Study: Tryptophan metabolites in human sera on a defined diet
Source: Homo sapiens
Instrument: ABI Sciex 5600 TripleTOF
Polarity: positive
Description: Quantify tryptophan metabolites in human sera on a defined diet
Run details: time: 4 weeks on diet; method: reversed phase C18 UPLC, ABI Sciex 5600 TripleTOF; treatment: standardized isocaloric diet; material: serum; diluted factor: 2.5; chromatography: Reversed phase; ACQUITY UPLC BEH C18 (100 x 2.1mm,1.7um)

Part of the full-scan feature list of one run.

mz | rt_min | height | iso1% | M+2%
265.136 | 6.71 | 1.3e2 | - | -
141.084 | 6.71 | 1.1e2 | - | -
113.117 | 6.71 | 1.1e2 | - | -
251.156 | 6.71 | 1.0e2 | - | -
135.093 | 6.71 | 7.7e1 | - | -
179.088 | 6.71 | 7.7e1 | - | -
300.183 | 6.75 | 1.2e3 | - | -
241.171 | 6.75 | 1.1e3 | - | -
347.248 | 6.75 | 1.0e3 | 20 | -
155.086 | 6.75 | 9.2e2 | - | -
352.357 | 6.75 | 6.8e2 | - | -
175.053 | 6.75 | 6.7e2 | - | -
260.065 | 6.75 | 4.6e2 | - | -
152.031 | 6.75 | 2.0e2 | - | -
271.184 | 6.75 | 1.7e2 | - | -
245.165 | 6.75 | 1.6e2 | - | -
327.118 | 6.75 | 1.6e2 | - | -
215.047 | 6.75 | 1.5e2 | - | -
111.054 | 6.75 | 1.3e2 | - | -
129.081 | 6.75 | 1.3e2 | - | -
225.283 | 6.75 | 1.3e2 | - | -
127.087 | 6.75 | 1.1e2 | - | -
191.960 | 6.75 | 1.1e2 | - | -
113.070 | 6.75 | 8.2e1 | - | -
171.166 | 6.75 | 7.5e1 | - | -
121.077 | 6.75 | 7.3e1 | - | -
143.049 | 6.75 | 7.1e1 | - | -
223.120 | 6.79 | 1.2e3 | - | -
183.121 | 6.79 | 4.4e2 | - | -
158.134 | 6.79 | 3.9e2 | - | -
186.169 | 6.79 | 2.7e2 | - | -
325.264 | 6.79 | 2.4e2 | - | -
165.109 | 6.79 | 2.1e2 | - | -
110.018 | 6.79 | 2.1e2 | - | -
116.984 | 6.79 | 2.0e2 | - | -
90.515 | 6.79 | 2.0e2 | - | -
97.962 | 6.79 | 1.9e2 | - | -
201.137 | 6.79 | 1.9e2 | - | -
191.956 | 6.79 | 1.8e2 | - | -
118.133 | 6.79 | 1.7e2 | - | -
225.133 | 6.79 | 1.4e2 | - | -
169.142 | 6.79 | 1.4e2 | - | -
99.052 | 6.79 | 7.1e1 | - | -
121.042 | 6.79 | 6.6e1 | - | -
110.970 | 6.83 | 1.6e2 | - | -
99.957 | 6.83 | 8.7e1 | - | -
139.127 | 6.86 | 7.5e2 | - | -
121.114 | 6.86 | 5.6e2 | - | -
167.125 | 6.86 | 4.8e2 | - | -
155.123 | 6.86 | 3.8e2 | - | -
103.964 | 6.86 | 3.0e2 | - | -
152.087 | 6.86 | 2.8e2 | - | -
134.084 | 6.86 | 2.6e2 | - | -
341.138 | 6.86 | 2.5e2 | - | -
279.193 | 6.86 | 2.3e2 | - | -
119.099 | 6.86 | 2.2e2 | - | -
56.968 | 6.86 | 2.2e2 | - | -
170.135 | 6.86 | 2.1e2 | - | -
220.205 | 6.86 | 2.0e2 | - | -
234.119 | 6.86 | 2.0e2 | - | -
112.087 | 6.86 | 1.8e2 | - | -
84.952 | 6.86 | 1.5e2 | - | -
157.100 | 6.86 | 1.4e2 | - | -
187.080 | 6.86 | 1.4e2 | - | -
314.190 | 6.86 | 1.3e2 | - | -
111.126 | 6.86 | 1.1e2 | - | -
168.121 | 6.86 | 1.1e2 | - | -
158.098 | 6.86 | 1.1e2 | - | -
253.173 | 6.86 | 9.2e1 | - | -
64.001 | 6.86 | 8.6e1 | - | -
187.979 | 6.86 | 7.9e1 | - | -
116.938 | 6.86 | 7.8e1 | - | -
75.951 | 6.86 | 7.5e1 | - | -
146.947 | 6.86 | 7.0e1 | - | -
86.103 | 6.86 | 6.7e1 | - | -
267.153 | 6.90 | 6.2e2 | - | -
190.954 | 6.90 | 3.8e2 | - | -
227.155 | 6.90 | 3.5e2 | - | -
137.109 | 6.90 | 3.0e2 | - | -
249.140 | 6.90 | 1.8e2 | - | -
302.232 | 6.90 | 1.4e2 | - | -
154.985 | 6.90 | 1.1e2 | - | -
355.115 | 6.90 | 9.1e1 | - | -
150.144 | 6.90 | 8.5e1 | - | -
223.933 | 6.90 | 8.3e1 | - | -
235.159 | 6.90 | 8.2e1 | - | -
180.123 | 6.90 | 8.1e1 | - | -
239.265 | 6.90 | 7.7e1 | - | -
177.074 | 6.90 | 7.3e1 | - | -
141.998 | 6.90 | 7.1e1 | - | -
195.138 | 6.90 | 6.6e1 | - | -
239.118 | 6.94 | 5.4e2 | - | -
229.168 | 6.94 | 4.2e2 | - | -
205.109 | 6.94 | 2.7e2 | - | -
217.885 | 6.94 | 1.4e2 | - | -
218.892 | 6.94 | 9.8e1 | - | -
243.148 | 6.94 | 9.6e1 | - | -
273.200 | 6.98 | 9.6e2 | 16 | -
97.970 | 6.98 | 5.4e2 | - | -
245.167 | 6.98 | 4.3e2 | - | -
